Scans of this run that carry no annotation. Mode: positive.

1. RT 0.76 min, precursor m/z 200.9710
200.9734:764 182.9637:999 178.9993:183 177.9742:208 176.9772:474 159.9669:300 158.9579:639 158.0033:235 142.9353:263 138.9698:538 129.9490:226 128.9468:199 96.9600:229 84.9363:223

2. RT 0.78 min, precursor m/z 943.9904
760.1611:232 754.2792:706 744.9626:283 742.2865:555 677.4132:979 673.6043:545 371.6925:242 250.8505:555 139.0736:999

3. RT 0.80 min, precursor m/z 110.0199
110.0186:999 99.0150:477 96.0113:262 93.0243:164 87.0042:732

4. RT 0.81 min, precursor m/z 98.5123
87.0005:999 77.9986:106

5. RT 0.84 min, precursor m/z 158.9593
142.9540:88 141.9937:111 141.9597:999 136.9558:130 131.9743:112 128.9470:66 116.9754:102 113.9625:229 106.9874:134 100.9289:107 100.0728:283 97.9676:539 96.1114:21 78.9966:75

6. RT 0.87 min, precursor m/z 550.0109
550.0055:199 539.5013:211 538.5002:279 527.4529:164 526.9921:999 470.9802:134 428.2623:175 384.8742:167 377.9473:149 343.0062:141 313.2067:137 297.0368:182 248.9131:128 115.9642:117

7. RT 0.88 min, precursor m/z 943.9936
943.9956:999 923.0062:117 827.5248:137 422.2436:32 396.8067:90

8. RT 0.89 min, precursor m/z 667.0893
624.0344:64 622.9993:55 622.0292:999 620.3371:55 573.7339:59 540.0104:102 455.9807:117 415.9857:48 413.9680:62 354.9357:52 290.9346:62 274.9325:66 206.9690:53 186.9663:48

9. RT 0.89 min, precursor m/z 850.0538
850.0600:564 809.0097:417 808.0006:999 807.9363:134 807.8936:167 677.0049:324 604.6740:115 567.9500:113 452.9323:125 330.8051:110 299.9273:119 225.0852:177 175.9865:186 173.9926:147

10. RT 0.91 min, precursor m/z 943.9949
943.9968:999 850.6236:60 789.9769:85 741.0389:85 682.7438:62 622.0206:94 596.1516:149 513.6240:87 443.9708:119 433.9396:87 337.2327:108 272.8508:154 243.8012:113 129.0534:71

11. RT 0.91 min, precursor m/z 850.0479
850.0490:396 809.0114:378 808.0908:134 808.0011:999 718.6382:116 677.8936:95 675.9829:164 653.1207:110 543.9478:101 487.0826:123 451.9565:90 441.2763:119 284.9677:144 248.9190:108

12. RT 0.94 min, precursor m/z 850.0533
850.0571:330 808.5472:119 808.0870:109 807.9957:999 695.9874:124 679.0223:100 675.9844:146 523.9509:119 481.0025:134 452.9531:133 299.9255:124 248.9302:152 228.1002:121 164.9576:156

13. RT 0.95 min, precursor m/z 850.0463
850.0351:230 809.0173:111 807.9977:999 739.7263:96 675.9882:73 563.9652:60 562.7925:64 505.8889:71 392.9406:100 348.0208:66 339.9305:86 309.1559:70 299.9240:56 228.1199:75

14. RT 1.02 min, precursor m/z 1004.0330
985.9234:63 972.1989:60 959.8284:71 944.9985:378 943.9840:999 922.0145:108 880.7982:123 849.0538:121 827.4399:75 758.0157:111 738.6424:161 730.6048:106 594.0320:136 465.9056:102

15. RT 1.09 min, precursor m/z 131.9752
131.9753:81 115.9755:58 113.9615:999 113.0584:88 86.0561:47

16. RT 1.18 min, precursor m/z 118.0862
118.0861:999 103.5702:49 99.9482:114

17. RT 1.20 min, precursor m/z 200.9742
182.9599:50 182.0814:189 178.0009:258 177.9610:219 176.9704:167 176.9517:137 166.1323:163 159.9685:154 158.9617:999 141.9472:171 135.9435:147 130.9649:152 114.9688:115 113.9624:167

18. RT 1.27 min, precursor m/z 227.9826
204.9447:144 186.9570:999 184.0972:227 181.9501:158 167.1182:220 159.9639:119 146.9303:156 145.9313:151 141.9575:367

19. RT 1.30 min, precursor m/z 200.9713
200.9703:999 181.9781:321 178.9729:375 177.9838:190 176.9694:166 159.9684:294 158.9667:416 155.9806:321 154.0824:274 141.9446:184 114.9701:232 103.0735:280 96.9626:181 96.9384:256

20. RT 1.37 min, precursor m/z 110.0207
110.0194:999 99.0177:202 90.9448:168 87.0053:230

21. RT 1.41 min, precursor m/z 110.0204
110.0177:417 99.0110:751 98.0187:320 90.0109:349 87.0066:999 77.9995:295

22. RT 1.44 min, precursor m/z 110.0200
110.0200:999 107.9842:29 99.0131:235 96.0126:141 95.9975:118 87.0019:141 81.9371:95

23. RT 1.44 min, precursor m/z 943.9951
943.9872:999 903.0165:65 899.9430:72 773.8264:132 666.8275:101 662.9308:107

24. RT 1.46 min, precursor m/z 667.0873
624.0314:31 623.0296:176 622.0283:999 602.0421:28 540.0093:101 477.9870:24 476.0405:29 395.9626:38 393.9677:52 351.9610:56 314.9170:24 285.9485:26 228.9205:26 188.0105:31

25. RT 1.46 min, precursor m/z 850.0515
850.0523:542 810.0245:89 808.0016:999 750.9126:72 543.9973:80 543.9603:73 440.0003:97 436.9410:85 431.9436:148 389.9388:93 388.9940:78 372.9879:162 248.9089:78 213.9685:76

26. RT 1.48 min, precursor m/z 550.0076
539.9970:196 538.4977:662 529.4965:258 526.9939:999 508.9800:270 505.4773:216 456.9424:227 396.0632:188 343.1148:203 339.9519:283 306.9387:193 299.9283:221 133.9684:219 115.9592:376

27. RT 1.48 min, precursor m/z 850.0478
809.9976:118 808.9980:80 808.9236:56 808.0024:999 744.8351:53 675.8975:52 655.9782:106 640.7295:51 608.7870:79 439.9421:54 338.7841:72 328.9536:62 227.9296:52 226.1114:65

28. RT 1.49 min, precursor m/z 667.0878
623.0361:209 622.0303:999 621.9651:64 540.0078:205 532.9688:65 393.9678:140 375.2614:110 369.1853:61 351.9592:68 349.9791:60 289.9477:115 249.8999:111 246.9936:75 228.9179:66

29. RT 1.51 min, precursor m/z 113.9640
114.0943:185 113.9644:999 113.0656:31

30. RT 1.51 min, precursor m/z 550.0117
538.4689:182 527.9952:244 527.4870:348 526.9911:999 508.9801:241 465.2507:257 454.9193:176 414.2472:239 384.8115:218 329.9934:252 306.7653:226 278.8968:210 134.9733:179 133.9672:291

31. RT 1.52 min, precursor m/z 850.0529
850.0506:476 809.0053:170 808.0013:999 786.7439:100 699.3668:148 676.9708:321 675.9909:91 564.8932:101 563.9658:240 543.9528:212 431.9394:151 299.9350:145 279.2250:86 236.9697:140

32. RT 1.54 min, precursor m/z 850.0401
850.0411:529 810.0590:93 808.9899:245 808.5385:81 808.0039:999 697.9052:85 676.0120:101 675.9773:113 666.3640:80 655.9603:83 631.8126:90 622.0305:122 271.9304:103 239.9577:108

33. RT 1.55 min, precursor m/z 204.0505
204.0490:999 187.0264:272 187.0037:76 186.9637:86 181.9480:104 168.1065:127 157.1215:117 153.9591:102 152.9855:48 136.9438:141 104.0607:98 76.0733:127

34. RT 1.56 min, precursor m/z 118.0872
118.0864:999 114.9803:164 99.9476:132

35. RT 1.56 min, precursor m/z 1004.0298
985.0113:113 958.9841:155 945.9774:223 945.0116:381 944.0689:195 943.9942:999 926.3651:144 901.7520:206 852.2676:226 716.5591:195 654.1431:268 417.8190:147 140.0654:152 80.0494:240

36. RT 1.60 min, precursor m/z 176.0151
176.0134:660 158.0028:999 156.9644:114 148.0218:158 146.9653:230 142.0915:225 133.9236:102 131.0026:195 125.0016:169 116.9748:357 106.9917:445 92.9060:174

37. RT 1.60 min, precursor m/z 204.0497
188.0231:232 187.0914:214 187.0218:999 186.0946:214 179.1757:238 174.1145:262 163.9393:268 145.9531:291 145.9276:291 143.9294:297 131.0576:303 116.9736:238 106.9901:238 105.9354:244

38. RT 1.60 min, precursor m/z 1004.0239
945.0073:269 943.9935:999 942.0750:75 929.3945:116 866.8976:208 741.9634:124 737.0000:124 667.7192:124 642.5586:141 616.7570:181 319.9319:75 208.0728:118 84.0798:263 83.0189:185

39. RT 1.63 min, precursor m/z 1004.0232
965.7390:153 945.9825:104 944.9951:190 943.9857:999 922.2166:208 920.7750:144 876.5114:117 807.1423:160 801.8178:142 745.6209:115 719.7047:171 713.8212:113 694.7172:146 208.0909:115

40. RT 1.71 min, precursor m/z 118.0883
118.2618:16 118.1217:135 118.0858:999 117.9632:130 117.3781:27

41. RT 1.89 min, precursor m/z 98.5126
87.0061:999

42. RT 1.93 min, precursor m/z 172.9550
168.0192:233 167.9533:320 166.1643:309 149.9408:263 132.0034:282 131.9273:999 125.9854:187 120.9744:172 113.0967:446 112.0746:549

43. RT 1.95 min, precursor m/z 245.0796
205.0549:462 204.0490:999 199.0851:118 187.0214:307 168.1038:130

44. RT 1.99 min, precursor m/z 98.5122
96.9600:938 87.0043:999

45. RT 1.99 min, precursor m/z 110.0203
110.0196:999 99.0355:46 99.0112:271 97.9300:407 87.0043:758 77.9987:337

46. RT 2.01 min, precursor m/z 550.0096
539.5034:105 539.0013:131 538.5056:423 537.5085:145 526.9957:999 511.9131:100 482.4898:123 339.1831:95 321.9165:100 301.9142:109 185.9547:125 133.9651:131 115.9580:278 83.0203:140

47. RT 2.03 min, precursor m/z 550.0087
550.0168:273 538.9959:212 538.4995:481 528.9892:179 527.4902:651 526.9898:999 525.9905:183 508.9777:202 470.9838:202 370.0705:198 321.9248:185 175.9910:183 133.9678:356 115.9586:539

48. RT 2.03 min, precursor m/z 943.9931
943.9868:999 726.9052:178 726.7217:156 622.3253:88 615.7441:135 421.1184:200 283.1494:135 270.0171:198

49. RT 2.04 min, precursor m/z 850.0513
850.0512:344 808.9948:430 808.0079:999 807.8987:97 732.9222:110 694.0198:102 675.9855:116 566.9568:95 563.9777:76 366.9677:89 309.0579:91 292.9273:70 221.0903:66 140.0687:95

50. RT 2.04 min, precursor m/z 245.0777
245.0751:173 228.1653:131 228.0498:98 220.8829:143 206.0548:145 205.0626:160 204.0499:877 188.0308:157 187.0204:999 104.0624:108

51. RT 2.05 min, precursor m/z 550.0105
542.5111:81 538.4866:259 527.9784:81 527.4970:277 526.9966:999 526.0025:122 517.9774:84 508.9941:211 504.6649:124 405.0231:85 337.2272:81 229.9254:127 154.9967:115 115.9605:216

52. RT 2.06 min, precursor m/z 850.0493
808.9946:162 808.0062:999 790.9577:122 750.0087:106 743.1869:107 701.5627:113 563.9651:122 552.0100:118 543.9506:135 471.9663:123 460.9899:107 430.1061:126 411.9439:181 357.2054:128

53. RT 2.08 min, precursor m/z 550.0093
545.9551:383 538.5059:999 527.9614:360 527.4949:952 526.9585:530 518.4941:360 488.8256:355 474.9753:369 321.9343:866 241.9016:393 192.9822:459 176.9967:507 143.9700:346 115.9563:421

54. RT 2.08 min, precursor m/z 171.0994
171.0970:999 153.0860:54 152.9719:161 149.9413:148 148.9765:87 130.9685:135 130.0068:218 129.9263:152 126.9902:244 113.9742:150 109.0639:196

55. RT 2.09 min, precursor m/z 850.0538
850.0473:450 808.9951:171 807.9997:999 807.9152:141 794.4103:151 767.1017:148 757.4604:92 687.7852:89 644.3343:121 613.8303:95 449.9522:133 326.8917:200 317.9371:88 250.9191:107

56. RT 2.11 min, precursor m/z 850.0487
850.0484:302 809.0123:281 808.0029:999 807.8765:118 675.9829:157 656.0148:128 655.9679:133 563.9574:112 548.5661:186 451.9571:167 437.8785:173 390.7062:186 245.9356:226 245.0230:131

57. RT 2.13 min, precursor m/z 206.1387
206.1359:999 188.1316:189 116.9631:72 103.0884:140 102.0528:27 96.0542:146

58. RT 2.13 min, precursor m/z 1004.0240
1000.9605:43 983.9064:61 953.2089:104 945.9465:107 945.0194:145 943.9910:999 869.4666:61 853.6957:89 669.8770:73 628.9257:92 625.8510:80 576.9440:96 532.6249:74 83.0599:139

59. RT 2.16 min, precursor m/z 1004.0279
984.9990:38 958.0076:65 945.9839:83 945.0018:79 944.0703:79 944.0043:999 914.8784:77 888.6301:124 853.5654:78 790.9541:54 725.5014:54 708.5323:98 675.3844:66 521.9758:151

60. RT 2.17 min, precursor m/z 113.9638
113.9620:999 90.9514:124

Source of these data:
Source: Homo sapiens
Instrument: maXis
Dentition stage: Primary
Method: C18 reverse phase, ESI positive, maXis
Clinical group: severe dental caries
Extract: methanol-water (4:1)
Material: saliva
Study: Children Saliva
Repository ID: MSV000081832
